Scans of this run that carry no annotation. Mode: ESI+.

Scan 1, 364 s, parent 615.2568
mz,intensity
87.0431,38
140.0659,71
150.1307,76
162.9993,46
168.7920,57
245.9184,46
248.9135,55
260.8620,42
270.9164,48
281.0017,46
287.0583,48
329.9628,53
337.0075,107
337.1037,999
337.8295,59
338.1102,114
355.3173,55
361.3060,40
433.8690,51
457.6792,53
566.8531,57
578.7322,82

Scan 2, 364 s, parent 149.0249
mz,intensity
105.0340,999
121.0296,197
122.0317,132
132.0992,144
149.0220,975

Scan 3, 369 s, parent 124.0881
mz,intensity
83.0611,32
96.0769,48
115.9653,30
124.0873,999

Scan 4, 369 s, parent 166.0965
mz,intensity
84.9591,395
86.0356,104
98.0615,121
102.9703,97
107.0564,76
123.0895,139
124.0869,999
125.0576,125
138.1012,94
144.0020,55
166.0994,905

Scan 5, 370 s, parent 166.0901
mz,intensity
84.0430,61
84.9592,145
85.0401,94
112.0645,74
120.9835,81
123.0932,57
124.0863,999
125.0704,172
143.9954,71
148.0335,64
148.0917,121

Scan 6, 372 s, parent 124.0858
mz,intensity
83.0590,53
108.0369,18
124.0864,999

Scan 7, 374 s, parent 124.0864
mz,intensity
83.0587,29
124.0856,999

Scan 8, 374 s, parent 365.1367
mz,intensity
164.9182,27
179.0663,29
243.1018,35
247.9420,60
251.2009,39
286.2472,41
297.9341,43
323.0439,22
327.6751,39
329.1001,25
363.2579,22
365.1363,999

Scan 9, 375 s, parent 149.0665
mz,intensity
105.0333,999
106.0308,403
123.0886,253
130.9643,328

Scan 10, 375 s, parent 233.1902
mz,intensity
85.1011,42
124.0919,44
133.1025,36
136.9241,51
147.0021,53
159.0175,76
175.1135,48
189.1265,38
192.9815,46
198.0022,101
200.1095,46
209.0742,59
214.0535,32
217.1591,93
219.0734,53
220.1393,65
233.1924,999

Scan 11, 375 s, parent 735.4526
mz,intensity
89.0591,93
133.0927,78
141.0885,71
169.0376,99
184.0740,276
234.1036,71
333.1989,68
363.9598,84
373.0176,96
378.1339,71
437.0417,68
512.5201,65
536.2120,93
541.0292,71
544.9289,81
602.1006,93
631.9047,84
688.6635,68
690.4565,140
717.2619,68
721.1716,84
735.4598,999

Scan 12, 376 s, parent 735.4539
mz,intensity
132.9876,55
158.9658,44
173.0008,46
184.0715,49
185.0723,70
220.9757,48
229.1434,68
252.9522,44
259.0674,63
353.2050,44
353.2740,46
415.3052,44
418.9919,51
528.0113,59
555.1065,53
564.2686,78
632.4379,48
689.4366,133
731.5005,133
732.5222,84
733.8940,48
735.4536,999

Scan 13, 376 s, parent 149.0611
mz,intensity
104.9905,38
105.0336,335
128.0138,47
149.0610,999

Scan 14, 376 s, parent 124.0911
mz,intensity
83.0654,58
110.0419,54
124.0874,999

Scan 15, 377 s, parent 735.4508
mz,intensity
125.0046,71
158.8896,55
184.0715,150
238.9524,59
239.1270,63
254.8801,63
267.0546,55
320.2305,77
336.0982,65
337.1025,63
363.8701,51
403.1111,59
438.1986,59
466.7726,77
575.3327,85
602.8718,61
639.3680,57
652.3170,59
689.4346,169
732.5504,154
733.5463,95
735.4520,999

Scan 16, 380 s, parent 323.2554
mz,intensity
82.0277,47
95.0853,63
97.1027,90
108.0477,66
124.1044,68
125.0326,96
130.0560,55
147.0019,66
171.1757,63
200.1725,74
260.0463,66
263.2439,63
283.0196,60
287.1288,52
321.1253,63
323.2528,999

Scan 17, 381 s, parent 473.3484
mz,intensity
83.0829,57
105.0324,73
148.0822,63
173.0618,45
205.0982,67
216.0097,45
218.1018,77
265.0631,47
265.1263,43
299.1325,47
299.2690,45
308.9888,57
323.1358,43
337.1097,93
346.2385,53
375.1776,93
406.9286,63
408.0562,53
433.0656,93
433.2520,105
471.0623,95
473.3432,999

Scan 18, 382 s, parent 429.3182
mz,intensity
85.0266,108
173.0811,86
179.0004,58
197.0127,52
226.9409,52
259.0825,68
279.2195,77
287.2096,74
292.9178,58
302.9089,89
315.1867,105
339.2318,71
382.8591,71
411.2057,65
427.1087,65
427.3091,58
427.3698,52
429.3203,999

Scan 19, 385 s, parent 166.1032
mz,intensity
84.9599,67
120.9742,58
124.0857,999
125.0680,130
125.0815,80
126.0772,80
143.9966,128
150.0650,64

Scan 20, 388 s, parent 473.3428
mz,intensity
82.8873,66
102.0565,111
155.0102,69
163.0023,69
175.1340,118
180.0994,108
190.1241,73
263.2333,97
289.0448,104
309.1942,87
329.2211,59
334.0185,108
335.1516,66
337.1112,232
373.2164,62
386.2180,76
420.1450,62
433.0745,66
436.2891,69
453.3440,69
473.3495,999

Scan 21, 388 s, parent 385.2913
mz,intensity
75.0870,48
75.1103,41
88.0469,52
146.1020,48
157.0670,69
168.0408,76
258.1029,38
285.9977,55
295.1579,60
295.3051,76
306.1913,72
340.0202,64
357.2266,48
366.0432,52
376.7104,52
385.2968,999

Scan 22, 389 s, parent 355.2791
mz,intensity
107.0850,101
132.0701,91
141.0881,77
177.9895,51
313.1763,61
325.3211,53
332.3171,91
353.0831,43
353.2871,80
355.2841,999

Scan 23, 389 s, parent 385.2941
mz,intensity
141.0914,79
168.0566,58
183.0603,70
191.1747,114
212.1502,79
213.1075,58
242.1458,55
301.0099,64
303.9605,55
313.0246,53
314.9633,99
327.2743,64
333.9018,64
334.1024,64
338.9053,55
344.2366,53
353.0897,73
371.2258,64
373.2162,70
373.6667,123
383.3029,108
385.2926,999

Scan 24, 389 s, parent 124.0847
mz,intensity
83.0582,56
124.0863,999

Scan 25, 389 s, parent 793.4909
mz,intensity
104.1065,62
131.0734,107
155.0704,55
179.1553,67
206.1103,102
275.0929,70
303.9507,57
307.9904,85
373.2137,77
451.0229,62
477.2762,57
538.4865,65
544.3339,55
675.2625,55
689.4415,114
736.1539,72
747.4971,184
748.2195,62
779.0209,60
790.5869,65
791.5728,57
793.4960,999

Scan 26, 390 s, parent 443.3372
mz,intensity
149.0256,61
149.0593,82
167.0917,54
179.0695,70
182.0843,54
189.0211,103
193.0435,67
220.9962,67
255.0752,112
267.1668,73
297.1933,94
298.2310,58
396.1757,64
397.2791,67
441.2435,54
441.3113,67
443.3343,999

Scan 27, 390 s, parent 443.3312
mz,intensity
142.9713,56
160.0334,47
182.0849,54
206.9979,42
227.1106,64
237.1536,44
251.1976,56
259.0404,44
260.9283,59
311.2093,39
313.7862,39
313.8856,59
317.9302,39
334.1350,54
366.1873,54
369.1081,44
386.1924,39
393.2402,44
435.3069,71
443.3362,999

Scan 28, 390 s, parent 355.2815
mz,intensity
97.1020,53
103.0487,58
117.0675,63
138.1285,48
148.0836,48
167.1228,91
195.9646,58
197.1761,58
208.9809,55
210.1091,50
230.1363,111
249.2576,86
249.8634,45
264.2684,53
295.1599,45
313.1777,55
323.2364,73
331.2897,58
353.1563,45
353.1973,86
355.2801,999

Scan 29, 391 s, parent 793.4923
mz,intensity
168.0755,54
282.8913,52
283.0197,65
331.9314,56
406.3075,63
466.3815,56
520.5234,58
538.5201,110
539.5213,61
572.1110,71
573.9366,56
629.3781,50
640.9424,50
644.3007,50
689.4340,56
703.4793,56
747.4696,130
761.4573,63
789.5357,65
790.5482,119
791.4252,56
793.4913,999

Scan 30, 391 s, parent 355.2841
mz,intensity
90.9782,69
106.0769,72
128.1158,67
137.1063,65
155.0144,60
177.0831,43
184.0704,69
188.1031,57
193.0718,41
198.9498,57
221.9069,53
249.1243,53
250.1099,55
288.9005,55
302.2696,57
310.2417,48
312.0665,57
325.1512,76
331.3098,88
332.3210,55
353.2543,74
355.2794,999

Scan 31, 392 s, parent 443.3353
mz,intensity
85.0280,143
87.0417,56
136.0862,52
165.0916,76
175.1380,48
269.2877,52
270.9812,48
287.1024,52
324.1873,48
333.1165,43
334.8667,43
335.3018,63
337.1075,50
338.9955,50
364.2319,61
397.2221,46
404.9933,48
409.3124,46
425.2594,43
426.2634,67
441.2137,69
443.3331,999

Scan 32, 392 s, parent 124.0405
mz,intensity
122.7121,18
123.0921,112
123.1951,17
124.0326,29
124.0867,999

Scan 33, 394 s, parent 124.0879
mz,intensity
81.0652,19
83.0577,17
124.0867,999

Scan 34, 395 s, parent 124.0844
mz,intensity
80.0504,11
83.0613,87
120.9817,15
124.0870,999

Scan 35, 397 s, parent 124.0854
mz,intensity
123.0552,32
123.0904,151
123.1175,21
124.0878,999

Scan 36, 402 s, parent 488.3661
mz,intensity
111.1166,224
116.0712,216
148.9989,128
213.9072,152
220.0919,232
226.9521,144
251.1637,176
270.3138,136
313.2820,160
318.1024,152
336.9059,232
365.9667,160
442.7901,144
450.2574,152
488.3728,999

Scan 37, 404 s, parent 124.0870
mz,intensity
83.0594,21
124.0873,999

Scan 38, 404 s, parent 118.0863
mz,intensity
114.9555,29
118.0869,999

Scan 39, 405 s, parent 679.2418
mz,intensity
125.1284,65
195.1543,85
196.9705,82
206.9538,85
264.2760,107
337.1085,486
338.1117,70
365.1393,999
366.1402,224
380.9277,75
414.9830,92
467.8051,67
519.5424,67
536.5703,75
537.4933,172
537.5510,77
538.5215,257
539.5259,331
592.1606,67
643.0005,115
659.3727,70
677.3997,95

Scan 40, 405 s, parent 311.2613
mz,intensity
99.9910,75
111.1202,60
137.0767,115
144.9771,75
149.0564,172
162.1155,55
176.0746,86
291.1930,52
309.1911,72
311.2588,999

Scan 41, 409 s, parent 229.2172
mz,intensity
81.0703,180
85.1029,112
87.0439,62
89.0683,103
89.0872,88
95.0866,68
97.1003,100
101.0613,88
117.0898,77
121.0854,77
126.0320,106
131.1097,71
148.0882,94
149.0532,100
149.0923,82
164.1540,94
187.1000,68
209.9832,71
215.0312,65
215.0911,71
227.1384,77
229.2197,999

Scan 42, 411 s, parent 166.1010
mz,intensity
83.0599,73
84.9599,60
120.0787,106
124.0866,831
144.0010,49
147.0744,70
148.0962,135
149.0876,65
151.0139,68
166.0990,999

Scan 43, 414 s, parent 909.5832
mz,intensity
133.0861,56
235.9647,72
255.1578,60
341.1999,58
453.2635,72
465.2591,72
466.3634,65
484.2502,65
572.0722,58
619.3233,74
652.8586,72
731.7073,65
751.4838,74
788.7098,79
796.2413,72
805.5118,74
863.5659,60
867.3366,83
873.0712,56
905.6043,169
906.5807,81
909.5796,999

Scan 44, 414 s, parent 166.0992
mz,intensity
84.0476,55
109.0653,81
109.0981,55
120.0795,51
120.9871,109
124.0872,807
125.0800,49
126.0570,58
138.9920,62
143.9994,46
149.0730,120
151.0176,55
162.0120,44
166.0974,999

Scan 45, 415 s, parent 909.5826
mz,intensity
87.0441,130
88.0480,61
116.9175,59
145.0823,65
204.1378,70
205.0925,61
233.0132,56
239.1519,52
268.8757,65
283.0211,70
470.7023,87
584.2796,65
676.9085,52
683.7725,82
801.0623,67
801.3348,80
863.5751,117
864.5935,122
905.5670,67
905.6140,109
906.6401,152
909.5797,999

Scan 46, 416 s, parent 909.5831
mz,intensity
87.0414,75
134.9889,60
177.1137,66
197.0126,53
275.1667,53
317.0871,72
325.9482,53
355.3344,55
378.1270,51
386.2856,68
436.8799,51
513.1706,51
546.8293,51
559.9802,62
805.5382,155
839.9315,53
860.7748,75
905.6298,302
906.0999,68
906.6102,107
907.6495,64
909.5880,999

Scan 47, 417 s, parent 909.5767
mz,intensity
87.0444,98
175.1489,53
186.0748,40
215.0726,89
261.0450,49
343.2230,38
351.0773,45
468.8855,51
635.7661,49
645.1902,38
645.2908,44
672.9102,40
706.9689,42
805.2052,44
857.5822,76
863.5803,140
863.9435,65
864.6509,47
906.1774,56
906.6034,40
907.4279,42
909.5780,999

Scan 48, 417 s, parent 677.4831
mz,intensity
86.0986,90
184.8941,84
282.1822,82
288.2690,69
327.3121,71
337.0745,66
337.1046,295
338.1272,82
365.0855,113
365.1390,999
366.1400,227
367.1324,76
383.2834,71
396.9237,90
422.2790,79
523.3212,79
536.5010,113
537.4954,129
537.5331,84
538.5220,308
539.5334,174
677.4803,633

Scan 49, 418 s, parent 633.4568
mz,intensity
117.0963,68
121.0312,57
121.1042,62
140.0739,74
177.1129,71
208.0751,57
263.0622,71
274.0949,68
302.9726,57
315.2364,57
329.2011,68
362.9262,57
445.1046,77
492.4706,77
494.4304,62
494.4912,94
533.2101,79
538.4456,62
560.3361,62
596.0124,77
617.4103,79
633.4614,999

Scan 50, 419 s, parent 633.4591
mz,intensity
117.0925,88
133.0814,73
177.9877,70
195.9680,91
211.1097,73
212.2238,73
231.0292,73
306.1772,85
353.0224,73
370.9281,85
414.3131,67
465.2369,73
494.4898,73
495.5054,70
519.2685,131
533.1368,82
546.3503,70
560.3411,97
589.8768,64
629.4794,76
631.2635,97
633.4554,999

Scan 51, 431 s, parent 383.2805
mz,intensity
95.0813,68
112.0477,60
117.0583,57
120.0815,65
121.0975,98
123.1196,49
125.0179,71
151.0769,60
169.0451,52
185.1506,46
209.1123,60
213.1709,79
281.0827,71
323.1772,54
331.9986,71
334.9944,60
338.8600,57
340.2026,62
373.2264,54
381.1096,114
381.1534,111
383.2782,999

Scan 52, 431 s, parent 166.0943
mz,intensity
81.0430,51
107.0530,84
123.0895,68
124.0887,999
125.0852,211
125.1136,87
143.9965,49
148.0887,281
162.0076,81

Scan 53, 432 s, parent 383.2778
mz,intensity
85.0967,103
95.0886,65
99.0442,68
123.0792,55
127.8736,68
170.0766,91
176.8094,58
184.0717,68
204.1387,74
211.1034,74
220.8665,65
299.3094,110
325.2087,68
336.2473,68
338.0960,71
357.0966,61
381.1410,210
381.2499,74
381.3225,61
381.3600,74
381.4339,87
383.2777,999

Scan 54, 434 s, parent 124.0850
mz,intensity
83.0581,17
107.0600,14
124.0877,999

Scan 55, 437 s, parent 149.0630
mz,intensity
92.9355,109
105.0352,56
149.0614,999

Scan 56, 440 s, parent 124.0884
mz,intensity
83.0612,12
84.0559,10
107.0639,19
108.0825,9
117.8401,12
124.0880,999

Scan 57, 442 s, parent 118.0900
mz,intensity
76.9287,38
100.1181,28
118.0874,999

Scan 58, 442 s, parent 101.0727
mz,intensity
97.0881,108
101.0731,999

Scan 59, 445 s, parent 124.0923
mz,intensity
79.0537,288
83.0603,999
84.0429,333
85.0778,261

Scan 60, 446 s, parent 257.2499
mz,intensity
75.0460,76
81.8766,120
83.0508,66
85.1002,169
87.0444,70
89.0619,189
97.0681,63
99.1189,76
101.0632,86
111.0827,76
111.1181,76
118.0922,66
131.1050,76
135.1041,66
139.1161,90
159.1371,133
167.1314,86
191.1629,110
195.0643,70
209.2376,86
238.1105,76
257.2509,999

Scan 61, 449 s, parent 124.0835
mz,intensity
80.0520,666
83.0607,999
107.0647,529
116.9723,431

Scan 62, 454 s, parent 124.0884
mz,intensity
83.0432,13
83.0602,27
84.0575,23
108.0853,10
115.9632,12
124.0878,999

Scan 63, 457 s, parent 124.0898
mz,intensity
83.0651,11
84.0441,12
107.0607,10
124.0881,999

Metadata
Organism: Homo sapiens
Mass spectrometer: impact
Sample: time: day 0; material: feces; extract: ethanol-water (9:1); method: C18 reverse phase, ESI positive, Maxis Impact HD; clinical group: healthy
Data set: Malawi Legume Study
Repository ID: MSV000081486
